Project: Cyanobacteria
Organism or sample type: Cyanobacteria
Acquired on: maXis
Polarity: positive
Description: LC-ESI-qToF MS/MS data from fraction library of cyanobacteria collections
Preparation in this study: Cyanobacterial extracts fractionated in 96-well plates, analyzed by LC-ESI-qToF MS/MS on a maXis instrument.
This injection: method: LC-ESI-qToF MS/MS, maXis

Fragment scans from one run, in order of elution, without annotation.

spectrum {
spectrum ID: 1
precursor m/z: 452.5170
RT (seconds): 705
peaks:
452.5205 100
450.2628 9
246.9480 8
393.2246 8
256.3083 7
242.2882 7
318.8678 7
413.2538 7
385.2226 7
267.1553 7
141.1245 6
312.2847 6
369.1859 6
411.3545 6
450.4055 5
}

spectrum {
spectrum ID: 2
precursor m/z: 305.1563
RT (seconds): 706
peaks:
305.1573 100
303.1506 11
303.1094 5
254.9303 4
116.1048 4
303.0651 4
231.2245 4
}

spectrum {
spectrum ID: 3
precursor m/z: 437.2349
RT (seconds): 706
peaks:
437.2359 100
320.8595 13
301.1780 12
434.2883 10
317.2952 9
173.0809 8
251.0525 7
368.9640 7
435.2636 7
435.1368 7
434.2488 7
234.1055 6
302.1787 6
282.3085 6
315.1681 6
435.3697 6
409.3505 5
364.3413 5
}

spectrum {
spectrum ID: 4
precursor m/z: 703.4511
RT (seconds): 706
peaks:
703.4520 100
430.9146 66
226.9517 50
495.2624 22
158.9619 22
663.4474 22
701.3981 18
294.9446 12
619.2836 12
566.8849 12
362.9280 11
498.9062 11
559.2698 10
620.2969 10
626.6244 9
226.9830 8
179.0650 7
283.2657 7
431.9185 7
193.2480 7
359.8838 7
163.0021 6
619.3618 6
569.3110 6
701.5441 6
701.7806 6
251.2007 6
560.2728 6
}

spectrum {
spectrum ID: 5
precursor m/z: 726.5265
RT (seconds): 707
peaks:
685.4355 100
686.4402 53
119.0842 16
726.5307 15
687.4376 14
226.9506 10
265.9682 7
681.4644 7
682.4794 6
685.5298 6
688.4431 5
724.4913 5
525.9300 5
124.1108 4
657.3651 4
309.2217 4
173.0966 4
}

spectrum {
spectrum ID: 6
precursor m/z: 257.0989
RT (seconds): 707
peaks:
257.0989 100
197.1184 8
255.1942 7
213.1350 7
199.1270 6
190.9007 6
186.9751 6
255.1147 5
127.1221 5
}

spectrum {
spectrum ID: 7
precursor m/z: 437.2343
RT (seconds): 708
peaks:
437.2362 100
184.8853 13
371.1556 13
301.1719 12
252.8743 10
300.9646 9
269.3227 9
383.8016 8
158.9668 8
362.3078 7
364.8086 7
363.1780 7
435.3469 7
351.1514 7
435.3020 7
300.9896 6
419.2263 6
185.8853 6
421.3358 6
222.9768 6
304.9874 6
216.9201 6
370.1001 6
435.2214 5
434.2821 4
}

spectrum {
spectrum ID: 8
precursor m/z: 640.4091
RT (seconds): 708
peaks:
640.4097 100
226.9501 47
638.5124 29
327.1335 23
122.0994 22
186.0888 21
265.9620 21
522.3666 21
606.3739 21
133.0601 21
387.1307 21
362.9218 20
598.3679 20
158.9670 19
408.9759 19
186.8906 19
437.1465 19
309.1935 19
440.3918 18
307.2229 18
164.9210 17
300.9654 17
303.1065 17
558.2518 17
129.9879 17
566.9756 17
569.3145 17
136.1121 17
}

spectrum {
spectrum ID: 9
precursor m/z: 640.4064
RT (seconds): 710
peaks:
640.4128 100
569.3148 38
637.5091 23
497.2817 16
136.1101 14
265.9617 14
637.4705 14
401.9332 12
122.0982 12
637.3884 11
227.9525 11
632.8922 10
571.3208 10
336.9286 9
638.4057 9
216.9260 9
193.1234 9
557.2272 9
592.6371 9
215.0803 9
375.2008 9
629.1326 9
256.2634 9
368.9485 9
485.2854 9
501.1572 9
504.2401 9
637.4140 9
}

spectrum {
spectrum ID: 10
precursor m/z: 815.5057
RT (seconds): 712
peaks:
815.5086 100
226.9487 18
158.9623 16
150.1277 12
813.4948 11
494.5591 10
226.9863 9
522.6011 9
263.1693 8
270.9831 8
529.2358 8
771.5629 8
311.2588 8
142.0933 7
437.1533 7
611.4186 7
797.0453 7
265.9695 7
540.8899 7
542.9030 7
135.1183 7
309.2081 7
136.1196 7
149.9253 7
447.9299 7
488.3381 7
597.3811 7
701.9433 7
}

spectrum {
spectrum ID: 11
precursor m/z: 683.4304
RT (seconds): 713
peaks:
683.4341 100
226.9516 12
430.9167 8
681.5319 7
664.4637 6
455.3105 6
613.3425 6
150.1263 6
681.3994 5
664.5120 5
681.3254 5
158.9647 4
173.0210 4
681.4508 4
190.0934 4
525.2935 4
680.6674 4
176.1477 4
245.1532 4
669.1632 4
199.0909 4
681.8517 4
353.2325 4
108.0802 4
246.1545 4
305.1553 4
476.8832 4
557.2377 4
}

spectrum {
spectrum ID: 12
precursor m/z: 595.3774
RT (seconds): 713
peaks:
595.3824 100
226.9530 29
525.2886 13
279.1952 12
526.2890 11
593.2974 9
122.0928 8
280.2076 8
231.1239 7
592.3729 7
331.1761 7
131.0887 7
189.1370 7
391.9119 7
174.0855 6
255.0197 6
337.2764 6
186.0811 6
199.0921 6
254.2861 6
347.7924 6
591.0711 6
592.6761 6
158.9647 6
185.8938 6
547.2850 6
425.1855 6
497.5114 6
}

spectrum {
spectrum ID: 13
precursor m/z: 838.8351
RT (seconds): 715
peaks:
226.9527 100
702.8730 36
566.8918 33
498.9102 30
158.9644 29
362.9255 26
430.9130 24
770.8534 21
771.4786 20
703.8527 19
537.9115 15
294.9322 14
265.9606 13
568.8888 13
634.8757 13
455.3194 11
149.0981 11
227.9575 11
267.9730 11
836.8059 10
364.9275 10
401.9399 10
561.3142 10
173.0761 9
605.3911 9
208.1069 9
318.2752 9
377.2764 9
}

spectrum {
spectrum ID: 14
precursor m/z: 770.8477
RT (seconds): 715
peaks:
226.9520 100
430.9149 48
498.9037 31
516.2496 17
515.2435 16
265.9679 14
566.8824 13
362.9240 12
634.8742 11
158.9609 11
431.9117 9
768.8243 9
488.2463 8
248.2199 8
766.5909 7
767.9857 7
294.9406 7
522.5728 7
752.8603 7
164.1097 7
500.9695 7
381.2842 7
487.2837 6
707.4547 6
768.7526 6
563.8681 6
770.8367 6
156.9861 6
}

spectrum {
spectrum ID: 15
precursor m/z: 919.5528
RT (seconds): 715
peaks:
591.2635 100
919.5618 74
917.5788 30
592.2676 30
226.9509 24
593.2579 22
559.2304 21
659.2899 19
677.2979 17
561.2456 15
679.3230 14
855.7246 14
534.2205 13
660.2881 12
917.4791 12
536.2464 12
651.8987 12
477.2508 11
917.5258 11
789.9871 11
227.0046 11
239.1514 10
513.2335 10
258.0962 10
478.2667 10
353.0645 10
492.2549 10
566.8982 10
}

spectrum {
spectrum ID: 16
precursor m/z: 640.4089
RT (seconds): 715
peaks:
640.4084 100
637.4910 51
279.1921 24
569.3141 21
226.9499 17
638.4977 16
437.1480 16
133.0421 13
408.9087 12
432.9942 12
122.0951 12
301.2150 12
381.3072 12
406.9912 12
522.6002 12
265.9698 11
136.1175 11
364.9275 11
158.9598 11
256.0316 11
301.1747 11
498.9023 11
637.2374 11
638.3184 11
214.1188 11
501.2879 11
513.7522 11
637.3258 11
}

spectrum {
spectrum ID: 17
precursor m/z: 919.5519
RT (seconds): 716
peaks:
591.2611 100
919.5554 72
531.2430 48
592.2584 43
659.2835 40
226.9517 37
503.2413 35
677.2949 27
559.2298 24
477.2621 19
633.2654 17
660.2757 15
678.3104 15
917.5569 13
593.2783 12
476.2479 12
888.5199 12
515.2409 12
504.2489 11
672.3324 11
460.2239 11
414.3875 11
666.8575 11
475.2629 10
560.2442 10
786.8121 10
311.9225 10
409.3708 10
}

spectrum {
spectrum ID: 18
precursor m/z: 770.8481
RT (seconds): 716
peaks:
515.2443 100
226.9526 79
516.2452 44
362.9281 33
498.8975 30
634.8779 19
566.8929 17
158.9625 16
430.9128 13
533.2504 11
702.8487 11
499.9020 11
767.5210 11
265.9585 10
770.8524 10
635.8817 9
258.9725 7
605.9356 7
758.2858 7
335.9980 7
708.9098 7
514.7396 7
517.2478 6
218.9123 6
301.1767 6
401.9990 6
160.9682 6
338.1465 6
}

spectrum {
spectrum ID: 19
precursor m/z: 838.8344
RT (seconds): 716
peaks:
226.9520 100
430.9114 33
566.8867 32
634.8758 28
771.4854 21
702.8547 20
362.9205 19
158.9635 16
770.8499 15
213.0073 9
768.4807 9
433.2584 9
444.9942 8
566.9857 8
703.8586 8
767.5210 8
637.5025 8
656.4711 8
146.9548 7
500.9037 7
537.9181 7
668.5087 7
773.5206 7
294.9391 7
371.1695 7
567.9014 7
384.9413 7
408.2602 7
}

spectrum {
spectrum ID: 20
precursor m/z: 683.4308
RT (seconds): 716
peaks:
683.4298 100
614.3336 11
226.9548 9
199.1328 9
681.3802 9
681.4253 8
239.0924 8
509.3533 7
141.0536 7
303.1969 7
666.0461 7
227.1331 7
420.8910 7
157.0432 6
352.8470 6
681.3112 6
495.2538 6
600.2249 6
333.2021 6
362.9180 6
329.2503 6
451.2126 6
285.0238 6
292.9542 6
634.8712 6
566.9099 6
642.4063 6
287.1682 6
}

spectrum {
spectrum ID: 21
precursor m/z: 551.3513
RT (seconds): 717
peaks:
508.5440 100
551.3558 69
509.5409 37
481.2658 20
256.2683 12
510.5470 10
549.3022 9
508.4464 9
549.3487 9
362.9486 8
468.8114 8
336.9253 8
158.9645 7
226.9520 7
172.1632 7
211.9861 7
462.3441 7
285.2961 6
540.2862 6
170.0986 6
254.2763 6
549.2696 6
294.9469 6
311.2796 6
375.1949 6
214.1071 6
350.0114 6
415.1819 6
}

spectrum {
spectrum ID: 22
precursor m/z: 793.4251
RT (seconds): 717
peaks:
537.2278 100
538.2305 35
515.2405 26
487.2415 24
516.2463 19
517.2547 15
226.9504 13
158.9639 12
728.4603 10
727.4458 9
529.0339 9
377.2679 8
790.1205 8
467.2958 8
793.4218 8
738.9222 7
403.2410 7
265.9573 7
540.2625 7
209.0390 7
466.5282 7
655.4716 7
375.2065 7
509.5375 7
327.7389 6
524.5847 6
563.8481 6
566.8942 6
}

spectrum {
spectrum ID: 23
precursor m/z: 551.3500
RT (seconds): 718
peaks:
551.3528 100
508.5418 67
509.5442 41
481.2638 28
510.5518 22
549.4404 17
548.5090 13
282.3187 11
521.8391 11
265.9593 11
517.6239 11
548.8493 10
254.2854 9
417.1669 9
425.1682 9
464.5272 9
482.2724 9
548.3643 9
299.3586 9
492.5442 9
471.3741 9
482.5271 9
284.2991 8
351.1588 8
461.2616 8
509.2899 8
466.2676 8
511.4841 8
}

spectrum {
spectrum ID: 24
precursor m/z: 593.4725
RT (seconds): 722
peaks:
279.1929 100
593.4722 45
280.1935 21
525.2884 17
281.1999 9
337.2687 8
524.8406 7
591.4926 7
226.9568 6
521.5947 6
456.8380 6
511.1702 6
573.4197 6
590.4297 6
281.2233 5
184.8993 5
538.5953 5
523.2415 5
534.9609 5
129.9950 5
580.6019 5
471.7512 5
279.7866 5
320.8722 4
548.2865 4
591.3973 4
239.1573 4
325.0677 4
}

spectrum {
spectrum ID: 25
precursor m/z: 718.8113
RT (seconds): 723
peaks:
718.8120 100
226.9518 42
265.9632 20
715.4269 17
291.8995 15
447.9083 13
649.4583 13
716.5702 11
280.9697 11
336.9257 11
194.8008 11
483.2892 10
647.5526 10
158.9634 10
362.9203 10
716.8044 10
276.1862 10
433.2714 10
253.0689 9
172.9791 9
277.0270 9
582.9109 9
256.9622 9
379.9089 9
703.6901 9
231.0887 9
243.9406 9
261.1779 9
}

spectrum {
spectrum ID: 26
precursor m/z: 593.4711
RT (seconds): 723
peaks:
279.1942 100
593.4773 29
525.2875 21
280.1950 20
591.4921 18
226.9529 17
526.2847 15
590.4063 14
590.3591 13
590.5767 12
337.2783 12
311.2909 11
591.3691 10
467.1936 10
547.3787 9
197.9778 9
509.2758 8
553.4460 8
269.3268 8
591.4041 8
525.3489 7
281.2022 7
315.1937 7
317.2145 7
456.8454 7
239.1699 7
321.8644 7
214.2557 7
}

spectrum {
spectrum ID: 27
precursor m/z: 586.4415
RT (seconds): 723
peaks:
586.4454 100
360.2520 25
361.2532 9
584.3593 8
551.3157 7
371.1627 6
557.2759 6
118.9706 5
362.9305 5
129.9792 5
226.9521 5
361.1129 5
381.2066 5
63.0261 5
311.2066 5
439.4456 5
190.1622 5
236.2181 5
271.1230 5
449.1361 5
584.8351 4
484.0776 4
245.0724 4
273.1816 4
352.9038 4
528.3396 4
158.9649 4
430.9509 4
}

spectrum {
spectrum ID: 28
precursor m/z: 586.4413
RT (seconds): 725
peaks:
586.4434 100
360.2531 14
583.3436 6
226.9540 6
362.9320 5
584.3693 5
532.8822 4
449.7473 4
90.9766 4
400.2615 4
508.5477 4
362.2820 3
226.9954 3
533.8428 3
361.2542 3
407.1957 3
519.4877 3
360.2091 3
539.5740 3
197.9747 3
583.2905 3
301.1629 3
363.9242 3
484.2347 3
283.1155 3
307.2585 3
467.2103 3
555.2381 3
}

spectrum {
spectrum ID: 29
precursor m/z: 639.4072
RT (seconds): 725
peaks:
639.4068 100
569.3095 21
226.9514 14
362.9273 10
255.2423 7
306.1083 6
637.3073 6
158.9633 6
469.1999 6
129.9882 6
637.4691 6
265.9624 6
573.2401 6
298.3030 6
596.4769 6
300.9888 6
310.3677 6
312.2991 6
367.0746 6
430.9174 6
437.1623 6
469.9229 6
500.8950 6
301.1793 5
363.9278 5
428.2649 5
599.4700 5
632.9135 5
}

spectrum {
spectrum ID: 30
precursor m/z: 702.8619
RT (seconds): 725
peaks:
226.9511 100
430.9150 80
158.9632 41
362.9246 36
498.9016 16
431.9185 13
265.9582 11
699.5977 11
566.9000 9
525.3057 9
296.9948 9
496.2958 9
566.8914 9
159.9650 8
699.4330 8
156.9411 8
401.9354 8
453.4778 8
301.1629 8
291.1315 8
307.9810 8
433.0808 8
571.4736 7
651.5851 7
94.0682 7
285.0510 7
495.2633 7
251.9872 7
}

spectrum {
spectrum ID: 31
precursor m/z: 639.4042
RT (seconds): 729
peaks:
639.4064 100
569.3153 13
401.9234 11
162.0458 9
301.1761 9
570.3143 9
158.9636 8
634.8825 8
265.9639 8
637.3637 7
158.0925 6
637.3156 6
221.9797 6
437.2032 6
226.9492 5
309.3235 5
369.0294 5
229.9554 5
637.2657 5
261.1295 5
572.2824 5
584.8871 5
637.5482 5
366.9639 5
498.9194 5
200.9513 5
300.9763 5
520.3225 5
}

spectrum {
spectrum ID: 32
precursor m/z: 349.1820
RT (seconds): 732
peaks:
349.1827 100
225.0292 5
98.0373 5
225.1815 5
218.1443 4
178.9931 4
347.2550 4
274.0664 4
343.9867 4
273.2236 4
347.1237 3
347.1678 3
}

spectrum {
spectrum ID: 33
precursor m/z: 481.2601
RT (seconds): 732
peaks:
481.2613 100
441.2981 13
479.2489 9
464.5188 8
479.4109 8
268.3047 7
379.1449 6
399.2819 6
285.7869 6
108.0779 5
269.2607 5
451.2250 5
227.8774 5
478.7792 5
479.3542 5
60.9917 5
254.2842 5
315.1610 5
479.5303 5
424.6679 5
442.3027 4
478.5131 4
331.1705 4
395.1289 4
430.9083 4
240.2651 4
256.2621 4
}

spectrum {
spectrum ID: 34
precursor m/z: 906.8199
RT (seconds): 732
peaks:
537.2258 100
226.9522 96
587.2673 72
903.5670 58
631.2537 57
770.8476 54
581.2206 50
555.2389 50
632.2637 50
613.2424 47
634.8743 44
702.8687 43
430.9147 41
566.8863 34
294.9380 33
158.9668 32
904.5715 32
362.9261 31
556.2411 27
591.2630 24
531.2357 23
559.2279 23
265.9620 21
498.8978 19
494.5682 19
538.2250 19
513.2247 18
581.2868 18
}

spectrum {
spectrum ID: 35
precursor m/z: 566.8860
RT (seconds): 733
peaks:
226.9528 100
158.9661 55
362.9291 46
430.9171 36
294.9402 20
565.3547 15
563.2982 12
564.6111 12
522.5573 12
464.5247 11
282.3134 10
177.1208 9
195.1339 9
295.9399 9
431.9296 9
496.9336 9
547.3253 8
158.9268 8
265.9632 8
330.3308 8
247.0260 8
363.9294 8
467.2611 8
530.3162 8
298.0241 8
228.9482 7
498.8940 7
429.2903 7
}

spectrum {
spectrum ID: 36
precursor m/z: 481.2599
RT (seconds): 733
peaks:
481.2607 100
441.2900 15
207.1829 8
434.7591 8
245.0655 7
243.9420 7
267.1714 7
396.1345 7
129.9811 7
299.2864 7
437.3820 7
479.4806 7
479.5388 7
282.3152 7
346.1606 7
229.0687 6
266.9803 6
465.8640 6
311.2549 6
464.5136 6
468.3631 6
146.0827 6
254.2965 6
478.2878 5
352.3945 5
437.2525 5
464.4131 5
478.5390 4
}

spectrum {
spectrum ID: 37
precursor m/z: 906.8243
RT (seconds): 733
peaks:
226.9510 100
631.2508 64
537.2194 33
903.5511 33
587.2635 32
362.9220 30
555.2303 20
613.2458 20
581.2144 18
634.8686 18
556.2419 17
904.5804 16
632.2577 13
227.9530 12
511.2441 12
498.8943 12
566.8883 12
538.2308 12
770.8607 11
466.5257 10
294.9372 10
430.9164 10
582.2140 10
572.2332 10
265.9572 9
158.9627 9
702.8619 9
520.2583 9
}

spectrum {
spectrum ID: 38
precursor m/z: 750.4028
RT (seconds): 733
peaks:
709.3798 100
711.3783 65
710.3829 59
712.3778 30
747.8505 12
693.3604 10
226.9505 9
746.8450 8
748.8472 6
712.6555 6
750.4023 6
748.4932 5
683.4409 5
580.2365 5
442.3152 5
343.9941 5
135.0117 4
695.3478 4
236.1287 4
291.2363 4
536.5677 4
}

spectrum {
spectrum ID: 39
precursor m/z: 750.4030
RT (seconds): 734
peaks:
709.3818 100
711.3789 69
710.3808 55
712.3827 20
747.8500 7
226.9528 7
750.4105 7
746.8387 6
693.3439 6
362.9251 4
694.3488 4
}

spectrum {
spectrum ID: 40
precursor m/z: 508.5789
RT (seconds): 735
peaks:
508.5796 100
257.2650 7
256.3019 5
270.3209 5
240.2772 5
437.2313 5
391.0845 4
201.8889 4
139.0727 4
284.2950 4
254.2847 4
506.3383 4
438.2558 4
441.3077 4
371.1695 4
423.1635 4
464.5421 4
265.9628 3
372.1594 3
507.0740 3
228.2322 3
258.2748 3
304.8973 3
506.5588 3
255.2833 3
344.9104 3
375.1718 3
443.3039 3
}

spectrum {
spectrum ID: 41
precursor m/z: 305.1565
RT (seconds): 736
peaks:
305.1562 100
303.1403 10
296.1477 3
303.1725 3
87.9962 2
213.2367 2
129.9811 2
301.1313 2
303.1077 2
}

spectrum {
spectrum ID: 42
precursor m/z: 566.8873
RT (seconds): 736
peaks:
226.9525 100
362.9268 84
430.9144 60
158.9640 49
565.3258 40
294.9393 39
282.3188 19
524.3884 14
282.2818 13
363.9464 13
227.1959 12
382.9522 12
530.3254 12
438.2394 12
531.3342 12
359.8724 11
90.9726 11
112.0765 11
524.5342 11
240.2693 11
466.2979 11
523.5319 11
564.3151 11
293.0801 11
506.3748 11
454.5244 10
507.3248 10
520.5625 10
}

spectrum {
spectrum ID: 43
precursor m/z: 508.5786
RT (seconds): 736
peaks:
508.5815 100
270.3107 8
256.3081 7
434.2488 7
442.3041 6
158.9607 5
506.2943 5
187.0839 5
497.2975 5
309.1202 5
438.2420 5
268.2982 4
372.2437 4
226.9420 4
284.2849 4
437.1485 4
464.5192 4
441.2958 4
505.3017 4
212.2410 4
241.2637 4
441.2068 4
471.5083 4
492.5164 4
421.2158 4
477.2606 4
375.1827 4
505.1261 4
}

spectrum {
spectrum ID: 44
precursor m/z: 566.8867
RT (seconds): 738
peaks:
226.9498 100
362.9249 67
158.9635 54
430.9160 50
294.9807 14
563.4213 12
564.6074 12
282.3250 11
565.3289 11
565.3633 11
331.3224 10
529.3080 10
364.9211 9
405.1931 9
200.9566 9
156.0768 8
158.9894 8
535.2634 8
563.5497 8
563.3051 7
451.0219 7
403.1526 7
298.6737 7
510.5662 7
298.3092 7
496.9377 7
509.5503 7
227.9516 7
}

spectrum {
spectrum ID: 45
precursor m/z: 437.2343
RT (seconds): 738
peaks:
437.2339 100
434.2900 14
301.1740 12
435.3647 11
170.9872 7
277.2218 7
270.3066 6
231.1517 6
197.1099 6
283.1751 6
289.1781 5
406.4400 5
232.9769 5
295.0799 5
349.2183 5
435.1247 5
}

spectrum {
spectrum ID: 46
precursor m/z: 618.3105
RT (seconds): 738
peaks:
315.0572 100
521.2277 65
577.2874 60
317.0537 50
333.0658 38
579.2816 37
523.2221 29
578.2864 26
522.2311 25
335.0642 25
226.9529 22
237.1090 18
524.2215 17
615.3360 17
581.4926 16
316.0547 16
209.0347 15
580.2861 13
158.9718 12
579.3591 12
257.1115 12
582.5011 12
294.9363 11
381.1741 11
232.9769 11
357.0912 10
345.0701 10
251.0933 10
}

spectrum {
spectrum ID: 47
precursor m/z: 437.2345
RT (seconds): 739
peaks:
437.2359 100
301.1753 9
434.2115 8
435.3687 7
311.2690 6
314.3454 6
226.9530 5
357.3774 5
304.8833 5
373.2427 5
411.0637 5
168.9945 5
434.2811 5
371.2077 5
252.8785 4
435.2780 4
315.1469 4
227.8384 4
435.1805 4
}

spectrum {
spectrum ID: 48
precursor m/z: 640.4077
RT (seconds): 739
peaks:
640.4113 100
569.3165 18
283.2643 18
638.6636 17
373.1659 15
432.9186 15
501.9375 14
108.0790 14
165.0157 14
393.2166 14
167.0108 13
333.9471 13
122.0948 13
311.9259 13
451.1659 13
255.9833 12
492.5511 12
158.9635 12
123.0974 12
226.9511 12
566.4643 12
300.9898 11
187.0679 11
299.9720 11
430.9091 11
505.2604 11
637.3766 11
227.0820 11
}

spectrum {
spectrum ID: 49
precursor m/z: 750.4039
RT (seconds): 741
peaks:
709.3815 100
711.3803 50
710.3834 46
712.3819 18
}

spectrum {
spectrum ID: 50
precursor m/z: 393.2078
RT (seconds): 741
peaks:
393.2113 100
158.9659 12
211.1149 6
120.9890 6
322.1568 5
390.1761 5
351.1557 4
349.1818 4
226.9572 4
300.1758 4
190.8973 3
391.1953 3
}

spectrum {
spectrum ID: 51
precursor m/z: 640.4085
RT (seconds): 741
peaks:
640.4144 100
430.9171 32
492.5340 22
569.0542 19
569.3133 19
232.9822 17
158.9628 17
79.9448 15
226.9599 14
304.9914 13
339.1466 13
637.3924 13
252.8693 13
439.1529 13
440.8629 13
496.5661 13
597.0504 13
302.9788 13
327.1413 13
571.3095 13
397.1616 12
438.2733 12
343.2604 12
257.1344 12
283.2550 12
345.0141 12
570.3264 12
339.2383 12
}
